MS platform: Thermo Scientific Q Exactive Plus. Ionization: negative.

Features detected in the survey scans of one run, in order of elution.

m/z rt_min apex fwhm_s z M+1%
497.1030 12.73 1.5e5 3 - -
524.1136 12.73 1.1e5 3 - -
448.2340 12.73 1.1e5 2 - -
413.1978 12.73 9.9e4 3 - -
280.1244 12.73 9.9e4 46 - -
349.2152 12.73 9.7e4 2 - -
528.0864 12.73 9.1e4 3 - -
785.1951 12.73 9.1e4 3 1 46
500.2785 12.73 8.6e4 6 1 27
398.2547 12.74 7.3e5 3 1 21
381.2260 12.74 3.3e5 3 1 21
376.2341 12.74 2.4e5 3 1 20
420.2369 12.74 2.0e5 3 - -
495.2787 12.74 1.5e5 8 1 25
413.1634 12.74 1.0e5 3 - -
489.1306 12.76 7.2e5 2 1 16
528.1415 12.76 2.7e5 2 - -
293.1757 12.76 2.2e5 4 1 18
481.3538 12.76 2.1e5 3 1 34
535.2737 12.76 1.8e5 4 1 28
549.2893 12.76 1.7e5 4 1 43
499.3104 12.76 1.6e5 4 1 27
506.1206 12.76 1.5e5 2 - -
345.0320 12.76 1.0e5 4 - -
285.2073 12.76 9.8e4 6 - -
545.1206 12.77 5.3e5 3 1 17
168.9867 12.77 2.9e5 22 - -
224.0930 12.77 2.2e5 3 - -
146.9660 12.78 7.5e5 20 - -
433.2596 12.78 3.3e5 4 1 27
829.2227 12.78 1.5e5 5 1 53
393.2497 12.78 1.3e5 3 - -
449.3276 12.78 1.2e5 6 - -
387.2539 12.78 9.8e4 3 - -
407.3278 12.79 8.8e5 2 1 27
447.3116 12.79 3.5e5 4 1 29
341.1029 12.79 3.2e5 2 - -
493.3173 12.79 2.2e5 6 1 31
635.1259 12.79 1.9e5 2 - -
417.2646 12.79 1.7e5 4 - -
